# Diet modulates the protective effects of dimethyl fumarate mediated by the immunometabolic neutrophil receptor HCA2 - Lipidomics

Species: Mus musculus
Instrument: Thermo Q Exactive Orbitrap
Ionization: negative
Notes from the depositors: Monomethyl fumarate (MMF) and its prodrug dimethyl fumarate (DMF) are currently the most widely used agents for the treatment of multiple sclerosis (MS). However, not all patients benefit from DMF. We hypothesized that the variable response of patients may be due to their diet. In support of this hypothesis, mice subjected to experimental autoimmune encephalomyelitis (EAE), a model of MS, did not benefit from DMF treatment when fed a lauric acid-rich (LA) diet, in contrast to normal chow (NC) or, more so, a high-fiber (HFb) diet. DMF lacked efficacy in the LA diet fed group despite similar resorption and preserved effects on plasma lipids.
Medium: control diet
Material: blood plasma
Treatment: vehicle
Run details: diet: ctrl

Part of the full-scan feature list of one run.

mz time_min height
891.8590 22.31 4.1e4
730.8598 22.31 4.0e4
756.8336 22.31 4.0e4
731.8364 22.31 4.0e4
892.8099 22.31 4.0e4
824.8220 22.31 3.9e4
908.7830 22.31 3.8e4
1027.8361 22.31 3.7e4
906.8248 22.31 3.7e4
877.8405 22.36 7.1e4
929.8451 22.36 5.9e4
934.8259 22.36 4.2e4
311.2024 22.64 5.0e4
676.3986 22.95 9.3e4
648.3674 22.95 6.1e4
459.3280 23.07 6.3e4
676.3984 23.67 1.5e5
648.3672 23.67 1.0e5
760.4926 23.67 6.6e4
734.4595 23.67 3.9e4
799.8717 24.55 4.8e4
772.8861 24.64 3.7e4
969.8404 25.07 3.9e4
557.8349 25.12 5.3e4
1003.8335 25.23 4.1e4
1249.0498 25.41 3.8e4
1037.8280 25.46 3.9e4
1136.9257 25.81 5.4e4
1193.9927 25.81 4.3e4
1204.7742 26.03 4.2e4
1164.9585 26.17 4.6e4
1126.8973 26.17 3.7e4
1056.7801 26.37 3.8e4
1137.9286 26.42 3.7e4
702.8769 26.97 5.2e4
634.8890 26.97 4.4e4
930.8354 27.08 3.9e4
1221.0186 27.15 4.6e4
1192.9889 27.17 4.4e4
1250.0519 27.17 3.7e4
634.8893 27.33 7.5e4
566.9014 27.33 6.0e4
770.8651 27.33 5.6e4
1038.8158 28.32 3.7e4
1081.8030 28.96 4.2e4
1486.7526 29.08 3.7e4
1418.7660 29.76 4.2e4
867.8570 30.83 3.7e4
861.8279 31.75 3.9e4
634.8894 32.62 5.5e4
566.9011 32.62 3.9e4
702.8770 32.62 3.8e4
844.5853 33.67 5.0e4
483.7973 33.67 4.8e4
662.4179 33.67 4.5e4
686.4261 33.69 3.0e5
704.4284 33.69 2.3e5
658.3947 33.69 2.2e5
714.4575 33.69 2.2e5
648.3658 33.69 1.9e5
742.4890 33.69 1.5e5
438.0987 33.69 1.4e5
557.8343 33.69 1.3e5
678.3947 33.69 1.1e5
700.4779 33.69 9.8e4
798.5515 33.69 9.6e4
428.0697 33.69 9.1e4
670.7317 33.69 8.3e4
650.3631 33.69 7.5e4
567.8555 33.69 7.5e4
733.4631 33.69 7.3e4
728.5096 33.69 7.3e4
666.3684 33.69 7.0e4
826.5838 33.69 7.0e4
624.8046 33.69 6.4e4
728.4734 33.69 5.6e4
638.3369 33.69 5.5e4
553.8398 33.69 5.4e4
718.4807 33.69 5.3e4
690.4140 33.69 4.3e4
762.4897 33.69 4.3e4
746.5121 33.69 4.2e4
854.6147 33.69 4.0e4
656.7163 33.69 4.0e4
929.8187 33.69 3.9e4
756.5043 33.69 3.8e4
692.7926 33.69 3.7e4
679.3972 34.19 4.1e4
670.7318 34.21 7.1e4
684.7471 34.21 6.0e4
756.5407 34.21 4.9e4
589.8796 34.21 4.5e4
760.4912 34.23 1.1e5
779.8272 34.23 7.2e4
668.3657 34.23 6.1e4
789.5253 34.23 4.6e4
706.8094 34.23 4.3e4
793.8396 35.53 3.9e4
567.8558 35.62 1.3e5
366.9056 35.62 9.8e4
553.8399 35.62 8.7e4
581.8714 35.62 7.9e4
469.7814 35.62 6.0e4
674.7255 35.62 6.0e4
553.8042 35.62 5.6e4
694.3997 35.62 5.4e4
569.8546 35.62 4.7e4
502.8450 35.62 4.6e4
707.8240 35.62 4.6e4
380.9216 35.62 4.5e4
555.8391 35.62 4.3e4
434.8934 35.62 4.1e4
516.7961 35.62 3.8e4
479.8029 35.62 3.7e4
676.3970 35.64 2.4e5
571.8501 35.64 2.4e5
352.8537 35.64 2.3e5
557.8343 35.64 1.6e5
366.8692 35.64 1.6e5
585.8660 35.64 1.3e5
420.8415 35.64 1.1e5
770.5200 35.64 1.0e5
500.7851 35.64 9.5e4
434.8568 35.64 8.5e4
705.4315 35.64 8.4e4
670.7315 35.64 8.2e4
514.8004 35.64 8.2e4
649.3687 35.64 8.0e4
706.4265 35.64 7.4e4
483.7972 35.64 6.9e4
684.7474 35.64 6.6e4
788.5224 35.64 6.5e4
700.4426 35.64 6.4e4
537.7693 35.64 6.0e4
816.5536 35.64 5.8e4
605.7572 35.64 5.4e4
761.4942 35.64 5.3e4
638.8216 35.64 4.9e4
599.8814 35.64 4.8e4
656.7161 35.64 4.8e4
688.7410 35.64 4.3e4
799.5545 35.64 4.0e4
570.8336 35.64 3.9e4
722.4313 35.64 3.9e4
687.7606 35.64 3.7e4
732.4599 35.66 1.4e5
643.8520 35.66 7.1e4
734.4581 35.66 6.3e4
488.8291 35.66 6.0e4
725.8525 35.66 5.1e4
690.4492 35.66 5.1e4
521.8921 35.68 4.0e4
701.4810 36.17 5.1e4
701.4453 36.17 4.1e4
366.9056 36.24 9.6e4
672.4460 36.24 5.3e4
380.8850 36.24 4.8e4
572.8526 36.24 4.3e4
847.8144 36.37 5.1e4
935.8445 36.37 3.9e4
503.8820 36.66 4.2e4
551.7846 36.69 6.8e4
1160.8302 36.69 6.0e4
996.8232 36.72 7.8e5
602.9136 36.72 7.6e5
806.8763 36.72 7.5e5
670.9015 36.72 7.0e5
1064.8103 36.72 6.8e5
942.8519 36.72 5.3e5
534.9258 36.72 5.3e5
1132.7976 36.72 5.3e5
874.8643 36.72 5.0e5
1010.8397 36.72 4.8e5
452.9228 36.72 4.4e5
1078.8262 36.72 4.1e5
1268.7707 36.72 4.0e5
1200.7863 36.72 3.9e5
1214.8018 36.72 3.5e5
1146.8150 36.72 3.3e5
962.8290 36.72 3.2e5
1037.8251 36.72 3.0e5
1282.7880 36.72 2.9e5
758.8663 36.72 2.7e5
1003.8316 36.72 2.7e5
1071.8186 36.72 2.7e5
1336.7593 36.72 2.6e5
1350.7760 36.72 2.5e5
935.8441 36.72 2.5e5
1030.8173 36.72 2.5e5
894.8419 36.72 2.5e5
901.8497 36.72 2.4e5
969.8364 36.72 2.4e5
826.8544 36.72 2.3e5
1105.8128 36.72 2.3e5
765.8750 36.72 2.2e5
1139.8080 36.72 2.1e5
1098.8040 36.72 2.0e5
1404.7462 36.72 2.0e5
1418.7641 36.72 2.0e5
833.8620 36.72 2.0e5
